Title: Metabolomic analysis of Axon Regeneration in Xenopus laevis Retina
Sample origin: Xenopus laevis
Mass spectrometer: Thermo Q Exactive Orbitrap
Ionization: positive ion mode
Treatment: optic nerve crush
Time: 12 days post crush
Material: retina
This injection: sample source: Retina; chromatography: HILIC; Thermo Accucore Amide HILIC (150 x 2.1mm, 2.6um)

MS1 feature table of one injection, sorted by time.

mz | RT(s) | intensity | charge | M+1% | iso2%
336.2737 | 8 | 1.1e6 | - | - | -
537.3386 | 8 | 1.1e6 | 1 | 41 | -
270.2786 | 8 | 1.0e6 | - | - | -
95.0607 | 8 | 1.0e6 | - | - | -
719.3517 | 8 | 1.0e6 | - | - | -
581.3646 | 8 | 1.0e6 | 1 | 27 | -
483.2474 | 8 | 1.0e6 | 1 | 30 | 41
195.1224 | 8 | 9.9e5 | - | - | -
472.3623 | 8 | 9.6e5 | 1 | 32 | -
81.0452 | 8 | 9.2e5 | - | - | -
571.2995 | 8 | 9.2e5 | 1 | 29 | 29
516.3887 | 8 | 9.1e5 | 1 | 25 | -
321.1303 | 8 | 9.1e5 | - | - | -
173.0782 | 8 | 9.1e5 | - | - | -
374.3410 | 8 | 8.9e5 | - | - | -
155.1540 | 8 | 8.7e5 | - | - | -
277.1044 | 8 | 8.7e5 | - | - | -
685.3911 | 8 | 8.7e5 | 1 | 29 | -
330.3148 | 8 | 8.6e5 | - | - | -
255.1562 | 8 | 8.5e5 | - | - | -
387.0863 | 8 | 8.5e5 | - | - | -
509.2865 | 8 | 8.4e5 | - | - | -
372.2584 | 8 | 8.4e5 | - | - | -
302.2837 | 8 | 8.2e5 | - | - | -
405.0524 | 8 | 8.2e5 | - | - | -
132.0031 | 8 | 8.2e5 | - | - | -
453.2088 | 8 | 8.2e5 | - | - | -
348.3254 | 8 | 8.2e5 | - | - | -
208.1176 | 8 | 8.0e5 | - | - | -
625.3908 | 8 | 7.9e5 | 1 | 13 | -
520.3317 | 8 | 7.9e5 | 1 | 27 | -
153.1384 | 8 | 7.9e5 | - | - | -
506.3234 | 8 | 7.8e5 | 1 | 42 | 24
495.0896 | 8 | 7.8e5 | - | - | -
342.1011 | 8 | 7.7e5 | - | - | -
141.1384 | 8 | 7.7e5 | - | - | -
675.3260 | 8 | 7.6e5 | - | - | -
242.2837 | 8 | 7.6e5 | 1 | 25 | -
233.0782 | 8 | 7.6e5 | - | - | -
130.1589 | 8 | 7.5e5 | - | - | -
371.2396 | 8 | 7.2e5 | - | - | -
115.1231 | 8 | 7.1e5 | - | - | -
439.2211 | 8 | 7.0e5 | - | - | -
100.1124 | 8 | 6.9e5 | - | - | -
615.3256 | 8 | 6.9e5 | 1 | 33 | 40
708.4881 | 8 | 6.8e5 | 1 | 52 | -
338.2601 | 8 | 6.6e5 | - | - | -
123.0791 | 8 | 6.5e5 | - | - | -
543.2475 | 8 | 6.3e5 | - | - | -
389.2500 | 8 | 5.9e5 | - | - | -
270.3148 | 8 | 5.9e5 | - | - | -
366.2914 | 8 | 5.8e5 | - | - | -
313.3205 | 8 | 5.8e5 | - | - | -
497.2349 | 8 | 5.8e5 | - | - | -
481.2610 | 8 | 5.8e5 | - | - | -
742.4483 | 8 | 5.7e5 | 1 | 53 | -
350.1661 | 8 | 5.7e5 | - | - | -
91.0545 | 8 | 5.6e5 | - | - | -
289.1406 | 8 | 5.5e5 | - | - | -
114.1278 | 8 | 5.4e5 | - | - | -
391.1925 | 8 | 5.4e5 | - | - | -
160.1330 | 8 | 5.3e5 | - | - | -
368.3515 | 8 | 5.3e5 | - | - | -
314.3047 | 8 | 5.3e5 | - | - | -
158.1537 | 8 | 5.2e5 | - | - | -
280.2994 | 8 | 5.1e5 | - | - | -
150.1276 | 8 | 5.1e5 | - | - | -
291.2160 | 8 | 5.1e5 | - | - | -
400.3050 | 8 | 5.0e5 | - | - | -
499.2212 | 8 | 5.0e5 | - | - | -
354.2843 | 8 | 4.9e5 | - | - | -
271.1511 | 8 | 4.9e5 | - | - | -
71.0821 | 8 | 4.8e5 | - | - | -
428.3361 | 8 | 4.7e5 | - | - | -
669.4173 | 8 | 4.7e5 | - | - | -
729.4167 | 8 | 4.7e5 | - | - | -
479.0946 | 8 | 4.7e5 | - | - | -
312.3618 | 8 | 4.6e5 | - | - | -
462.2969 | 8 | 4.6e5 | - | - | -
239.1484 | 8 | 4.6e5 | - | - | -
786.4747 | 8 | 4.4e5 | - | - | -
250.2009 | 8 | 4.4e5 | - | - | -
121.9744 | 8 | 4.4e5 | - | - | -
545.2440 | 8 | 4.4e5 | - | - | -
111.0918 | 8 | 4.4e5 | - | - | -
329.1927 | 8 | 4.3e5 | - | - | -
254.2837 | 8 | 4.3e5 | - | - | -
340.3203 | 8 | 4.2e5 | - | - | -
569.3442 | 8 | 4.2e5 | - | - | -
659.3515 | 8 | 4.1e5 | - | - | -
214.2162 | 8 | 4.1e5 | - | - | -
414.3358 | 8 | 4.0e5 | - | - | -
551.3533 | 8 | 4.0e5 | - | - | -
560.4143 | 8 | 4.0e5 | - | - | -
350.3258 | 8 | 3.9e5 | - | - | -
322.1344 | 8 | 3.9e5 | - | - | -
763.3780 | 8 | 3.8e5 | - | - | -
347.1300 | 8 | 3.8e5 | - | - | -
228.2318 | 8 | 3.8e5 | - | - | -
752.5135 | 8 | 3.7e5 | 1 | 47 | -
172.1693 | 8 | 3.7e5 | - | - | -
90.0918 | 8 | 3.7e5 | - | - | -
258.2786 | 8 | 3.7e5 | - | - | -
202.1798 | 8 | 3.7e5 | - | - | -
434.2659 | 8 | 3.6e5 | - | - | -
283.1744 | 8 | 3.6e5 | - | - | -
373.2189 | 8 | 3.6e5 | - | - | -
101.1076 | 8 | 3.6e5 | - | - | -
525.2870 | 8 | 3.5e5 | - | - | -
144.1381 | 8 | 3.5e5 | - | - | -
546.3991 | 8 | 3.5e5 | - | - | -
116.1435 | 8 | 3.4e5 | - | - | -
425.2864 | 8 | 3.4e5 | - | - | -
240.9666 | 8 | 3.4e5 | - | - | -
460.3104 | 8 | 3.3e5 | - | - | -
169.1696 | 8 | 3.3e5 | - | - | -
122.0965 | 8 | 3.3e5 | - | - | -
407.0492 | 8 | 3.2e5 | - | - | -
703.3775 | 8 | 3.2e5 | - | - | -
564.3577 | 8 | 3.2e5 | - | - | -
474.2907 | 8 | 3.1e5 | - | - | -
366.2843 | 8 | 3.1e5 | - | - | -
97.0764 | 8 | 3.0e5 | - | - | -
511.0847 | 8 | 3.0e5 | - | - | -
108.0810 | 8 | 3.0e5 | - | - | -
259.1511 | 8 | 3.0e5 | - | - | -
557.1780 | 8 | 2.8e5 | - | - | -
713.4432 | 8 | 2.8e5 | - | - | -
465.2603 | 8 | 2.8e5 | - | - | -
441.1759 | 8 | 2.7e5 | - | - | -
309.2265 | 8 | 2.7e5 | - | - | -
278.2321 | 8 | 2.5e5 | - | - | -
368.2885 | 8 | 2.5e5 | - | - | -
608.3838 | 8 | 2.5e5 | - | - | -
120.0808 | 8 | 2.5e5 | - | - | -
328.3202 | 8 | 2.4e5 | - | - | -
468.3887 | 8 | 2.3e5 | - | - | -
384.2947 | 8 | 2.2e5 | - | - | -
339.1290 | 8 | 2.2e5 | - | - | -
156.0419 | 8 | 2.2e5 | - | - | -
590.4249 | 8 | 2.1e5 | - | - | -
87.6978 | 8 | 2.1e5 | - | - | -
272.2942 | 8 | 2.1e5 | - | - | -
106.0865 | 8 | 2.0e5 | - | - | -
91.0537 | 8 | 2.0e5 | - | - | -
205.1908 | 8 | 2.0e5 | - | - | -
536.3640 | 8 | 2.0e5 | - | - | -
796.5401 | 8 | 1.9e5 | - | - | -
638.4015 | 8 | 1.9e5 | - | - | -
183.1620 | 8 | 1.9e5 | - | - | -
376.3567 | 8 | 1.8e5 | - | - | -
200.2370 | 8 | 1.8e5 | - | - | -
441.2180 | 8 | 1.8e5 | - | - | -
417.2080 | 8 | 1.8e5 | - | - | -
569.3129 | 8 | 1.8e5 | - | - | -
789.3260 | 8 | 1.7e5 | - | - | -
420.3314 | 8 | 1.7e5 | - | - | -
417.2881 | 8 | 1.6e5 | - | - | -
512.4146 | 8 | 1.6e5 | - | - | -
337.1455 | 12 | 1.7e6 | - | - | -
118.1227 | 12 | 1.5e6 | - | - | -
654.3963 | 12 | 1.5e6 | 1 | 33 | 27
346.3097 | 12 | 1.5e6 | - | - | -
393.2085 | 12 | 1.4e6 | 1 | 18 | -
488.3571 | 12 | 1.4e6 | 1 | 25 | -
125.1073 | 12 | 1.3e6 | - | - | -
308.2424 | 12 | 1.3e6 | 1 | 10 | -
132.1018 | 12 | 1.3e6 | - | - | -
87.0921 | 12 | 1.2e6 | - | - | -
139.1228 | 12 | 1.2e6 | - | - | -
664.4616 | 12 | 1.1e6 | 1 | 32 | -
328.2322 | 12 | 1.1e6 | 1 | 18 | -
203.1751 | 12 | 1.1e6 | - | - | -
522.3180 | 12 | 1.1e6 | 1 | 29 | -
476.3057 | 12 | 1.1e6 | 1 | 25 | -
698.4226 | 12 | 1.0e6 | 1 | 37 | 26
493.3125 | 12 | 1.0e6 | 1 | 27 | -
228.2682 | 12 | 1.0e6 | - | - | -
144.9819 | 12 | 1.0e6 | - | - | -
631.2996 | 12 | 9.7e5 | - | - | -
215.1250 | 12 | 9.6e5 | - | - | -
371.0914 | 12 | 9.5e5 | - | - | -
155.1443 | 12 | 9.4e5 | - | - | -
587.2734 | 12 | 9.3e5 | - | - | -
553.3125 | 12 | 9.2e5 | 1 | 30 | -
597.3386 | 12 | 8.9e5 | 1 | 44 | -
75.1003 | 12 | 8.9e5 | - | - | -
196.2056 | 12 | 8.8e5 | - | - | -
326.3774 | 12 | 8.8e5 | - | - | -
365.1564 | 12 | 8.8e5 | - | - | -
478.2919 | 12 | 8.7e5 | - | - | -
641.3651 | 12 | 8.6e5 | - | - | -
116.1071 | 12 | 8.6e5 | - | - | -
182.1900 | 12 | 8.4e5 | 1 | 17 | -
437.2347 | 12 | 8.2e5 | - | - | -
453.2086 | 12 | 8.2e5 | - | - | -
571.2997 | 12 | 8.1e5 | 1 | 22 | -
270.2786 | 12 | 8.1e5 | - | - | -
472.3623 | 12 | 8.0e5 | - | - | -
537.3387 | 12 | 7.9e5 | - | - | -
